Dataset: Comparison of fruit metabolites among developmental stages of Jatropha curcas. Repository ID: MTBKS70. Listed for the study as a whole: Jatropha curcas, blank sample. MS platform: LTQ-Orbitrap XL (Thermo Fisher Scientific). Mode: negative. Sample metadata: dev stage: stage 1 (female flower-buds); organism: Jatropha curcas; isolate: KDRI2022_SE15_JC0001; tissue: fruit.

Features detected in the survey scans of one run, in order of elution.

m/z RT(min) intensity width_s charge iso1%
181.038 5.86 2.1e6 9 1 4
216.939 5.86 1.5e6 9 - -
145.062 5.89 2.7e6 10 1 5
591.140 5.89 2.3e6 9 1 20
235.057 5.89 2.3e6 7 1 6
178.983 5.89 1.9e6 10 - -
501.145 5.92 5.3e6 25 1 16
209.030 5.95 1.0e7 20 1 5
282.083 5.98 2.6e6 8 1 8
228.064 5.98 1.8e6 8 1 6
354.109 5.98 1.3e6 8 - -
285.046 6.00 2.3e6 10 1 8
216.036 6.00 1.8e6 18 1 15
146.046 6.03 2.9e6 11 1 6
326.109 6.03 1.8e6 10 1 12
195.051 6.06 3.0e7 13 1 6
165.040 6.06 3.4e6 6 - -
270.054 6.06 3.1e6 18 - -
375.114 6.08 5.5e6 15 1 10
505.140 6.11 4.5e6 8 1 15
451.122 6.11 3.0e6 8 1 14
269.051 6.14 3.5e7 18 - -
461.151 6.14 3.8e6 8 1 15
239.077 6.14 1.6e6 8 1 7
513.122 6.14 1.3e6 10 1 14
653.214 6.14 1.3e6 8 1 25
225.061 6.17 3.4e7 23 1 8
277.033 6.17 3.2e6 18 1 6
179.056 6.19 1.5e7 16 1 6
417.125 6.19 9.1e6 10 1 13
237.061 6.19 8.9e6 13 1 8
207.051 6.19 4.3e6 15 1 7
161.046 6.19 2.5e6 35 - -
313.089 6.19 2.1e6 8 1 8
528.165 6.19 2.1e6 11 1 21
165.040 6.22 2.6e7 12 1 5
345.104 6.22 1.4e7 10 1 11
382.135 6.22 1.0e7 8 1 14
591.200 6.22 1.7e6 8 1 18
175.047 6.25 1.0e7 7 1 4
355.110 6.25 9.4e6 10 1 11
202.072 6.25 9.3e6 10 1 7
544.188 6.25 1.6e6 18 1 19
351.102 6.28 7.7e6 8 1 8
378.126 6.28 4.3e6 10 1 10
132.042 6.28 2.0e6 10 1 3
413.116 6.28 1.7e6 10 1 11
489.168 6.28 1.3e6 8 1 14
223.046 6.30 1.0e7 10 1 6
207.051 6.30 4.6e6 22 - -
135.030 6.30 4.2e6 7 - -
265.042 6.30 1.3e6 10 1 5
1013.246 6.33 1.8e6 10 1 41
315.093 6.36 3.9e6 10 1 11
311.084 6.36 1.3e6 7 - -
135.030 6.39 1.5e7 8 1 4
517.163 6.39 3.8e6 17 1 15
271.067 6.39 1.6e6 8 1 7
135.030 6.41 1.2e7 5 1 5
299.098 6.41 4.2e6 8 1 10
389.130 6.41 2.5e6 7 1 12
859.279 6.41 1.7e6 8 1 27
477.145 6.44 1.3e7 10 1 16
267.072 6.44 3.7e6 12 1 7
431.103 6.47 1.0e7 12 1 14
609.187 6.47 9.8e6 10 1 20
377.085 6.47 3.5e6 12 1 11
719.201 6.47 3.4e6 9 1 24
951.303 6.47 2.1e6 9 1 38
387.114 6.50 3.1e7 10 1 14
729.229 6.50 2.1e7 9 1 28
341.108 6.50 5.3e6 10 1 11
683.224 6.50 2.9e6 9 1 25
773.219 6.50 1.9e6 10 1 22
690.218 6.50 1.6e6 13 1 30
191.056 6.50 1.5e6 5 - -
533.135 6.53 1.5e6 9 1 18
191.020 6.56 2.3e6 10 1 6
591.177 6.58 3.0e6 8 1 21
359.119 6.58 2.4e6 8 1 10
933.293 6.58 1.5e6 8 1 35
533.171 6.61 1.5e7 11 1 20
426.021 6.61 2.4e6 11 1 8
505.177 6.64 1.9e7 8 1 20
192.059 6.64 6.1e6 6 1 19
281.051 6.64 4.3e6 15 1 9
695.224 6.66 3.0e6 7 1 23
383.119 6.69 1.3e8 9 1 16
191.056 6.69 1.0e8 12 1 0
192.059 6.69 7.9e6 7 1 15
289.033 6.69 1.3e6 12 1 7
179.056 6.74 3.2e7 11 1 6
105.019 6.74 4.5e6 7 1 2
297.082 6.74 4.2e6 10 1 9
371.119 6.76 1.9e7 9 1 13
520.166 6.76 4.3e6 6 1 27
173.009 6.76 1.7e6 9 - -
508.166 6.76 1.5e6 8 1 20
328.103 6.79 6.6e6 9 1 13
316.104 6.79 1.7e6 8 1 12
105.019 6.81 3.3e6 11 1 3
182.046 6.81 2.4e6 8 1 8
415.109 6.84 1.0e7 11 1 15
251.041 6.84 3.0e6 17 1 9
205.035 6.84 2.7e6 17 1 6
812.209 6.84 1.3e6 11 1 34
173.009 6.87 2.4e6 11 1 7
269.051 6.87 1.8e6 13 1 7
675.161 6.89 5.9e6 13 1 23
223.046 6.89 4.1e6 11 1 7
742.067 6.89 2.6e6 8 1 17
236.023 6.89 1.3e6 8 - -
173.093 6.92 5.3e6 8 1 6
401.129 6.92 4.9e6 8 1 13
433.119 6.92 4.3e6 8 1 14
397.146 6.92 2.8e6 7 1 14
209.066 6.95 3.4e7 8 1 8
419.140 6.95 9.2e6 6 1 13
149.045 6.95 7.2e6 7 - -
383.167 6.95 1.9e6 6 1 11
389.129 6.97 3.0e6 8 1 13
927.282 6.97 1.5e6 13 1 43
359.119 7.00 5.4e6 8 1 12
401.093 7.00 5.3e6 10 1 12
329.109 7.00 3.0e6 8 1 9
373.098 7.00 2.3e6 10 1 11
341.108 7.00 2.1e6 10 1 10
149.045 7.03 3.3e7 6 1 5
299.098 7.03 5.3e6 6 1 9
1059.324 7.03 2.3e6 15 1 42
341.072 7.05 1.8e7 7 1 12
371.083 7.05 6.6e6 8 1 12
144.030 7.05 4.9e6 5 - -
383.083 7.05 2.1e6 10 1 12
281.015 7.05 1.4e6 7 1 5
336.057 7.08 1.4e7 5 - -
325.041 7.08 6.9e6 7 - -
529.104 7.08 4.6e6 7 - -
237.025 7.08 3.7e6 5 - -
219.014 7.08 1.7e6 27 - -
383.046 7.08 1.4e6 5 - -
115.004 7.11 5.1e6 5 1 5
337.077 7.11 3.6e6 7 1 11
471.098 7.14 5.6e6 8 1 15
191.020 7.14 4.2e6 8 1 5
579.177 7.14 1.3e6 7 1 22
267.035 7.16 7.5e6 11 1 7
134.017 7.16 4.2e6 18 - -
133.014 7.19 8.8e7 6 1 0
133.014 7.25 9.7e7 20 1 0
611.143 7.27 6.5e6 15 1 17
145.014 7.41 4.5e6 12 1 5
207.051 7.47 3.5e6 91 - -
179.056 7.53 2.9e6 17 - -
133.014 7.84 3.4e7 7 - -
115.004 7.84 3.0e6 24 - -
304.991 7.87 2.3e6 51 1 8
133.014 7.93 3.3e7 19 - -
179.056 8.01 3.1e6 46 - -
203.019 8.42 5.4e6 30 1 5
348.101 8.42 4.3e6 47 1 15
133.050 8.54 2.4e6 7 - -
133.050 8.66 4.4e6 12 1 4
111.009 8.86 5.1e6 8 - -
421.001 8.92 1.9e6 34 1 11
111.009 8.97 6.7e6 20 1 4
191.019 9.00 7.5e7 24 1 7
383.046 9.00 9.1e6 20 1 12
129.019 9.03 1.3e6 24 - -
179.056 9.22 2.7e6 20 - -
348.101 9.45 4.2e6 28 1 16
337.077 9.57 1.3e6 7 1 9
134.047 9.63 3.1e6 7 1 4
662.100 9.63 1.6e6 7 - -
111.009 9.65 4.1e6 5 1 6
854.127 9.65 1.9e6 7 1 25
203.019 9.65 1.5e6 7 1 6
191.019 9.71 8.3e7 12 1 7
383.046 9.71 1.2e7 10 1 12
129.019 9.74 1.6e6 12 1 4
133.050 10.02 1.8e6 14 - -
160.956 10.14 1.5e6 56 1 6
133.050 10.23 2.1e6 18 1 5
128.035 10.49 1.3e6 12 1 5
611.142 10.61 9.3e6 14 1 17
218.962 10.64 5.8e6 172 1 9
394.107 10.67 1.3e6 104 1 16
348.101 10.70 5.8e6 165 - -
160.956 11.29 1.5e6 51 - -
289.067 11.64 1.7e7 10 1 10
243.062 11.64 8.8e6 10 1 9
592.170 11.64 6.5e6 10 1 23
463.030 11.64 2.4e6 10 1 16
279.038 11.64 1.8e6 10 1 9
117.019 11.67 2.5e6 5 - -
361.088 11.69 3.1e6 10 1 12
147.030 11.72 2.2e6 16 1 5
117.019 11.81 9.7e6 5 1 5
182.993 11.81 1.7e6 5 - -
466.128 11.84 1.5e6 14 1 20
